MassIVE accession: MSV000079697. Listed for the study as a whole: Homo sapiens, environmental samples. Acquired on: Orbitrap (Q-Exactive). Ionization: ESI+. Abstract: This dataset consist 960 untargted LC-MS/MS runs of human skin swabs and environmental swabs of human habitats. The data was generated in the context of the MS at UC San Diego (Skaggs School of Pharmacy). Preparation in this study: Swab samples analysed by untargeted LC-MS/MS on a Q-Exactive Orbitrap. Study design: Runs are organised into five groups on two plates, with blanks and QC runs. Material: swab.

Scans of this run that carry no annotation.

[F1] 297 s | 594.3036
79.055 / 120; 81.070 / 208; 83.050 / 126; 83.086 / 177; 85.102 / 360; 89.060 / 592; 93.070 / 164; 95.050 / 120; 95.086 / 293; 97.065 / 126; 97.102 / 191; 99.044 / 168; 107.086 / 316; 109.065 / 152; 109.101 / 199; 121.101 / 140; 123.081 / 134; 125.000 / 280; 125.096 / 520; 133.086 / 353; 133.101 / 148; 135.081 / 129; 142.938 / 2588; 149.096 / 163; 153.091 / 118; 163.112 / 145; 169.026 / 169; 181.083 / 144; 189.112 / 187; 211.093 / 248; 227.127 / 385; 311.126 / 10000; 312.129 / 1697; 313.123 / 323; 407.202 / 399; 437.213 / 174

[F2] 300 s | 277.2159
79.056 / 4436; 81.070 / 8923; 83.086 / 2010; 91.055 / 5536; 93.070 / 9809; 95.050 / 2457; 95.086 / 10000; 99.081 / 2098; 105.070 / 6300; 107.086 / 7650; 109.066 / 1842; 109.103 / 5791; 111.081 / 1942; 117.070 / 3168; 119.086 / 3975; 121.101 / 6955; 123.080 / 2148; 123.117 / 2707; 131.086 / 1730; 133.101 / 4718; 135.117 / 7100; 145.103 / 2486; 147.117 / 3916; 149.023 / 6014; 149.096 / 2031; 149.132 / 4314; 151.112 / 3616; 159.119 / 1714; 161.132 / 2993; 163.112 / 2818; 163.148 / 1751; 173.135 / 1632; 181.123 / 2414; 233.133 / 3773; 259.206 / 2016; 261.189 / 1590

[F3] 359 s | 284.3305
240.232 / 107; 284.331 / 10000

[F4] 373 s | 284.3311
81.070 / 2680; 83.086 / 8271; 84.081 / 10000; 85.102 / 3445; 95.086 / 3048; 97.103 / 5368; 233.899 / 4030; 240.232 / 5340; 261.899 / 2987; 266.283 / 3922

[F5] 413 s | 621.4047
85.077 / 468; 85.102 / 334; 87.045 / 398; 87.093 / 230; 88.885 / 184; 89.060 / 2068; 95.087 / 353; 97.102 / 248; 110.072 / 411; 112.088 / 346; 128.083 / 226; 133.087 / 430; 146.983 / 400; 171.848 / 204; 175.134 / 222; 220.260 / 190; 223.176 / 198; 235.038 / 196; 279.065 / 1009; 295.226 / 265; 309.284 / 380; 311.296 / 353; 313.235 / 3167; 314.240 / 423; 323.089 / 410; 357.261 / 2783; 358.270 / 392; 393.209 / 894; 400.789 / 200; 401.286 / 1771; 621.409 / 10000

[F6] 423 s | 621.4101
82.928 / 201; 85.077 / 898; 85.102 / 282; 87.092 / 248; 89.061 / 918; 110.073 / 192; 112.088 / 309; 130.997 / 202; 133.087 / 685; 140.954 / 181; 142.166 / 165; 146.983 / 531; 235.038 / 395; 279.065 / 797; 304.717 / 176; 309.283 / 354; 313.234 / 3667; 314.241 / 309; 323.089 / 500; 339.254 / 218; 357.261 / 3765; 358.270 / 960; 375.193 / 231; 393.208 / 989; 401.295 / 1582; 402.296 / 366; 471.369 / 199; 481.254 / 255; 621.409 / 10000

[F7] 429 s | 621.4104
82.920 / 137; 85.077 / 267; 85.102 / 152; 87.093 / 183; 89.061 / 817; 110.072 / 243; 111.093 / 128; 112.088 / 212; 133.087 / 223; 146.983 / 432; 235.036 / 214; 279.063 / 459; 309.282 / 255; 313.234 / 2296; 314.243 / 260; 323.090 / 214; 349.179 / 148; 357.260 / 3005; 358.271 / 674; 393.201 / 1104; 397.016 / 294; 401.287 / 1528; 402.295 / 266; 426.379 / 151; 528.385 / 137; 621.408 / 10000

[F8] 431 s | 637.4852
81.071 / 469; 85.077 / 1758; 85.102 / 399; 87.093 / 1354; 89.060 / 2593; 117.092 / 382; 133.088 / 1611; 177.115 / 443; 177.130 / 1720; 191.109 / 615; 219.105 / 1235; 233.190 / 5620; 234.197 / 1223; 237.115 / 602; 250.257 / 1027; 264.272 / 463; 265.277 / 378; 273.187 / 616; 275.166 / 396; 293.159 / 1021; 295.170 / 2847; 349.216 / 2330; 377.217 / 1338; 395.227 / 642; 405.301 / 1129; 427.347 / 650; 433.281 / 1531; 434.284 / 439; 451.294 / 1399; 471.372 / 473; 559.429 / 1694; 563.411 / 2637; 564.423 / 1281; 619.471 / 10000; 620.475 / 5107; 621.489 / 622

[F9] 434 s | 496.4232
79.022 / 240; 85.098 / 290; 85.103 / 1541; 87.045 / 356; 89.060 / 10000; 95.087 / 396; 112.088 / 340; 123.966 / 341; 133.088 / 3845; 154.041 / 313; 171.016 / 348; 177.114 / 1467; 189.001 / 252; 195.125 / 272; 283.180 / 1164; 285.282 / 388; 406.703 / 291; 447.355 / 359; 479.401 / 1022

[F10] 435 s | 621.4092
81.071 / 192; 85.077 / 201; 85.102 / 225; 87.045 / 173; 89.061 / 742; 95.086 / 181; 110.072 / 251; 112.088 / 257; 133.087 / 222; 146.983 / 238; 191.013 / 154; 235.035 / 178; 269.212 / 160; 279.062 / 1011; 295.227 / 160; 309.285 / 167; 313.235 / 3274; 314.244 / 627; 323.089 / 405; 357.260 / 3330; 358.270 / 337; 393.207 / 889; 401.286 / 1738; 402.296 / 286; 437.230 / 172; 481.260 / 309; 621.409 / 10000

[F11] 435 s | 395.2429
75.876 / 242; 78.960 / 255; 85.066 / 504; 85.077 / 434; 87.045 / 256; 89.061 / 1190; 95.087 / 393; 110.072 / 339; 112.088 / 362; 130.051 / 246; 130.949 / 269; 133.087 / 356; 157.990 / 274; 173.013 / 606; 174.992 / 490; 177.007 / 418; 189.008 / 466; 303.233 / 1154; 322.372 / 286; 331.183 / 1370; 332.180 / 346; 349.194 / 639; 349.241 / 3740; 350.243 / 667; 395.240 / 10000

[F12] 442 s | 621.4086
83.086 / 266; 85.077 / 188; 87.093 / 254; 89.061 / 588; 101.092 / 141; 133.087 / 243; 146.983 / 342; 279.066 / 573; 309.283 / 294; 313.235 / 2610; 314.243 / 566; 323.092 / 225; 339.251 / 168; 357.261 / 2795; 358.267 / 441; 393.209 / 734; 401.287 / 1824; 402.293 / 284; 437.235 / 204; 450.521 / 156; 481.264 / 241; 621.409 / 10000

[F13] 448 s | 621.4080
85.102 / 292; 87.045 / 255; 89.061 / 936; 129.114 / 151; 133.087 / 338; 171.086 / 140; 227.203 / 313; 235.037 / 149; 269.212 / 221; 279.064 / 696; 283.901 / 147; 313.235 / 3220; 314.243 / 609; 323.090 / 349; 324.096 / 159; 357.260 / 2693; 358.270 / 321; 393.201 / 1063; 401.287 / 1577; 402.298 / 572; 431.692 / 147; 437.231 / 174; 481.261 / 540; 621.410 / 10000

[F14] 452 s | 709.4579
87.045 / 287; 89.061 / 912; 99.081 / 200; 117.092 / 295; 133.087 / 444; 146.983 / 250; 243.126 / 192; 279.064 / 1063; 309.284 / 866; 313.240 / 735; 323.092 / 1281; 339.253 / 261; 357.260 / 2454; 358.270 / 862; 367.119 / 706; 401.287 / 2371; 402.296 / 256; 445.323 / 1389; 446.319 / 322; 489.346 / 449; 643.407 / 275; 709.461 / 10000

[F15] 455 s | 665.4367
85.102 / 131; 87.045 / 162; 89.061 / 911; 90.978 / 602; 99.082 / 202; 115.077 / 192; 117.092 / 293; 133.053 / 140; 133.087 / 209; 146.983 / 344; 158.966 / 320; 175.135 / 161; 226.035 / 148; 226.953 / 275; 233.095 / 153; 279.065 / 898; 295.229 / 196; 309.280 / 187; 311.300 / 229; 313.240 / 1864; 323.088 / 1052; 339.254 / 276; 357.261 / 3267; 358.271 / 349; 367.116 / 339; 393.204 / 249; 401.286 / 1908; 402.293 / 459; 437.232 / 229; 445.313 / 1353; 446.317 / 260; 447.296 / 166; 447.352 / 152; 584.855 / 173; 599.374 / 235; 665.436 / 10000

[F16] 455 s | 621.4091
83.087 / 612; 85.077 / 195; 89.061 / 637; 104.948 / 134; 107.891 / 165; 117.093 / 187; 133.087 / 173; 146.983 / 613; 187.098 / 149; 235.036 / 262; 246.018 / 168; 279.065 / 712; 313.235 / 3413; 314.243 / 271; 323.092 / 685; 328.281 / 172; 357.261 / 2488; 358.267 / 540; 393.162 / 254; 393.207 / 1001; 401.287 / 1937; 402.297 / 329; 555.343 / 194; 621.409 / 10000

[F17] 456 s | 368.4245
85.076 / 1182; 90.978 / 273; 95.086 / 70; 135.118 / 69; 165.166 / 63; 322.316 / 265; 323.314 / 537; 324.330 / 255; 327.233 / 68; 368.424 / 10000

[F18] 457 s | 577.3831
83.086 / 171; 85.077 / 259; 89.061 / 703; 90.978 / 388; 133.087 / 214; 146.983 / 226; 191.010 / 277; 227.202 / 439; 235.034 / 183; 248.935 / 180; 269.212 / 377; 313.234 / 2715; 314.241 / 313; 327.233 / 690; 349.179 / 186; 357.260 / 2661; 358.270 / 230; 373.239 / 839; 374.241 / 257; 393.206 / 635; 428.136 / 207; 437.234 / 840; 438.241 / 290; 475.534 / 185; 521.767 / 202; 577.383 / 10000

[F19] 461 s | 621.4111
85.102 / 237; 89.061 / 257; 133.087 / 215; 146.983 / 434; 148.956 / 135; 175.134 / 160; 203.184 / 156; 235.038 / 171; 279.065 / 714; 313.234 / 3098; 314.242 / 277; 323.091 / 576; 357.260 / 2294; 358.270 / 562; 393.204 / 1002; 401.286 / 1761; 402.294 / 289; 481.259 / 201; 621.409 / 10000

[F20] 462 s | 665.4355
83.087 / 125; 85.102 / 237; 89.061 / 808; 90.978 / 640; 112.088 / 125; 115.076 / 172; 117.092 / 519; 133.087 / 392; 146.983 / 444; 155.087 / 125; 158.966 / 706; 226.954 / 649; 235.038 / 186; 279.038 / 130; 279.065 / 830; 295.228 / 166; 307.066 / 136; 309.283 / 234; 313.234 / 2095; 314.243 / 144; 323.086 / 959; 357.261 / 2900; 358.270 / 802; 367.118 / 213; 393.208 / 545; 401.286 / 2219; 402.296 / 529; 437.231 / 228; 445.312 / 1261; 447.352 / 170; 496.279 / 186; 577.406 / 209; 599.375 / 257; 665.436 / 10000

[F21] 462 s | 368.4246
85.077 / 836; 90.978 / 230; 322.316 / 222; 323.314 / 578; 324.331 / 179; 327.232 / 80; 368.424 / 10000

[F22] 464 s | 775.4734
80.949 / 207; 83.087 / 119; 87.045 / 238; 89.060 / 1091; 90.978 / 248; 133.088 / 641; 177.114 / 260; 226.954 / 117; 309.280 / 388; 357.267 / 237; 401.293 / 131; 709.442 / 264; 726.711 / 208; 737.722 / 305; 737.978 / 246; 740.980 / 278; 741.210 / 683; 741.462 / 421; 741.729 / 284; 741.965 / 200; 744.264 / 199; 744.473 / 336; 744.669 / 244; 745.469 / 244; 759.240 / 327; 759.472 / 2217; 759.720 / 3350; 759.969 / 3887; 760.218 / 2073; 760.468 / 938; 760.736 / 189; 762.076 / 309; 762.279 / 305; 762.465 / 222; 762.864 / 119; 775.471 / 10000

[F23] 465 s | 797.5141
89.060 / 952; 90.977 / 1081; 158.966 / 995; 216.922 / 720; 226.951 / 1378; 252.876 / 807; 323.086 / 858; 367.112 / 751; 401.293 / 688; 445.311 / 741; 489.341 / 720; 706.420 / 951; 706.663 / 966; 729.434 / 1074; 729.948 / 679; 731.456 / 1156; 748.462 / 2120; 748.711 / 2917; 759.722 / 1356; 762.977 / 944; 763.227 / 2294; 763.473 / 1614; 763.723 / 1183; 763.973 / 1061; 765.473 / 658; 770.868 / 904; 771.065 / 1030; 781.260 / 1082; 781.486 / 7339; 781.734 / 10000; 781.982 / 9756; 782.231 / 6821; 782.501 / 2690; 782.751 / 629; 785.686 / 628; 797.508 / 6299

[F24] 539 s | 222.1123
79.055 / 433; 91.055 / 351; 93.071 / 1282; 102.949 / 488; 105.071 / 386; 113.964 / 3162; 119.049 / 3098; 121.066 / 378; 125.098 / 396; 131.976 / 1525; 132.960 / 1661; 135.045 / 569; 137.062 / 376; 137.966 / 1305; 141.959 / 3030; 153.960 / 656; 155.977 / 9438; 156.983 / 3748; 159.947 / 364; 159.971 / 3330; 163.040 / 747; 163.077 / 475; 163.114 / 404; 163.194 / 336; 165.056 / 1814; 174.995 / 1970; 176.982 / 516; 177.959 / 5938; 178.122 / 3196; 182.964 / 353; 198.021 / 399; 200.000 / 845; 200.016 / 5127; 200.972 / 10000; 205.125 / 522; 222.116 / 8472
